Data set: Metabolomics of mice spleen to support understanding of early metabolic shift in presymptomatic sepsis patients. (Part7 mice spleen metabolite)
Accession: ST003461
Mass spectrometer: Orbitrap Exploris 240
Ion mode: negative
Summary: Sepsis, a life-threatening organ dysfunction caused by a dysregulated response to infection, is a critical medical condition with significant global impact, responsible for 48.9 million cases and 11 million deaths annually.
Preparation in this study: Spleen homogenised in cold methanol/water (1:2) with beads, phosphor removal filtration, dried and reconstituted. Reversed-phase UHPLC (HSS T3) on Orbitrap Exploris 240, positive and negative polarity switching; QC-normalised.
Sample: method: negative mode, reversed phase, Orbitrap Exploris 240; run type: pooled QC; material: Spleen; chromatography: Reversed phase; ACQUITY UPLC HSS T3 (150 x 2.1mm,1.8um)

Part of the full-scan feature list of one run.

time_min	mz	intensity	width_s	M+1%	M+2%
1.09	270.107	7.7e4	3	-	-
1.10	232.902	3.6e5	3	-	-
1.10	202.120	2.7e5	3	-	-
1.10	176.936	2.6e5	3	-	-
1.10	194.946	1.5e5	3	-	-
1.10	214.892	1.4e5	2	-	-
1.11	258.039	3.5e5	4	-	-
1.11	289.033	2.1e5	3	-	-
1.11	273.038	1.3e5	4	-	-
1.11	301.199	6.7e4	3	-	-
1.11	168.991	6.0e4	4	-	-
1.12	179.056	4.1e5	3	-	-
1.12	229.012	3.6e5	4	-	-
1.12	239.016	2.0e5	3	-	-
1.12	171.006	1.8e5	3	-	-
1.12	101.024	1.7e5	4	-	-
1.12	244.963	1.5e5	4	-	-
1.12	229.908	9.2e4	4	-	-
1.12	138.860	7.6e4	6	-	-
1.12	145.014	7.5e4	3	-	-
1.13	161.850	4.4e5	3	-	-
1.13	163.847	4.3e5	3	-	-
1.13	113.036	3.9e5	4	-	-
1.13	125.873	3.7e5	3	-	-
1.13	384.037	3.7e5	2	-	-
1.13	209.834	3.0e5	3	-	-
1.13	79.957	2.8e5	3	-	-
1.13	221.984	2.2e5	3	-	-
1.13	127.870	1.7e5	3	-	-
1.13	99.009	8.6e4	6	-	-
1.13	203.074	8.0e4	4	-	-
1.14	273.157	4.5e5	3	-	-
1.14	432.088	4.2e5	2	-	-
1.14	499.051	4.2e5	2	-	-
1.14	260.125	4.1e5	4	-	-
1.14	193.035	3.5e5	4	-	-
1.14	271.827	3.3e5	2	-	-
1.14	273.824	3.2e5	2	-	-
1.14	125.007	3.0e5	2	-	-
1.14	269.938	2.3e5	3	-	-
1.14	115.004	2.3e5	4	-	-
1.14	209.030	2.2e5	4	-	-
1.14	87.009	2.1e5	5	-	-
1.14	114.020	1.9e5	3	-	-
1.14	257.819	1.9e5	3	-	-
1.14	254.034	1.9e5	2	-	-
1.14	255.822	1.8e5	3	-	-
1.14	176.817	1.1e5	3	-	-
1.14	201.071	9.7e4	10	-	-
1.14	215.869	9.3e4	5	-	-
1.14	85.030	7.5e4	5	-	-
1.14	180.813	7.0e4	3	-	-
1.15	246.146	4.3e5	4	11	-
1.15	111.009	2.7e5	4	-	-
1.15	242.115	2.1e5	3	-	-
1.15	178.815	1.7e5	3	-	-
1.15	300.049	1.5e5	3	-	-
1.15	272.958	1.5e5	3	-	-
1.15	221.926	1.4e5	4	-	-
1.15	267.072	1.1e5	3	-	-
1.15	223.932	9.5e4	3	-	-
1.15	294.052	7.6e4	2	-	-
1.15	144.952	7.3e4	9	-	-
1.16	233.930	4.6e5	7	-	-
1.16	186.934	4.4e5	7	-	-
1.16	189.940	4.2e5	5	-	-
1.16	141.936	4.1e5	4	-	-
1.16	343.093	2.6e5	3	-	-
1.16	129.936	2.3e5	9	-	-
1.16	142.944	2.2e5	5	-	-
1.16	366.109	2.1e5	2	-	-
1.16	221.903	1.8e5	3	-	-
1.16	133.014	1.5e5	7	-	-
1.16	96.960	1.5e5	7	-	-
1.16	173.009	1.2e5	10	-	-
1.16	158.931	1.1e5	8	-	-
1.16	310.941	1.1e5	4	-	-
1.16	203.937	9.6e4	2	-	-
1.16	85.947	8.6e4	6	-	-
1.16	108.012	7.3e4	3	-	-
1.16	145.941	6.0e4	57	-	-
1.16	113.942	5.6e4	7	-	-
1.17	181.029	1.8e5	3	-	-
1.17	245.089	1.8e5	3	-	-
1.17	299.919	9.4e4	3	-	-
1.17	233.971	7.9e4	2	-	-
1.17	176.942	5.9e4	7	-	-
1.18	166.018	2.1e5	3	-	-
1.18	211.084	1.6e5	3	-	-
1.18	238.050	1.1e5	2	-	-
1.18	244.987	8.5e4	3	-	-
1.19	258.979	4.9e5	3	-	-
1.19	127.051	3.6e5	3	-	-
1.19	101.072	2.6e5	2	-	-
1.19	316.001	2.0e5	2	-	-
1.19	248.108	1.7e5	3	-	-
1.19	103.004	1.4e5	3	-	-
1.19	269.995	1.4e5	3	-	-
1.19	178.083	9.3e4	3	-	-
1.21	255.110	4.4e5	3	-	-
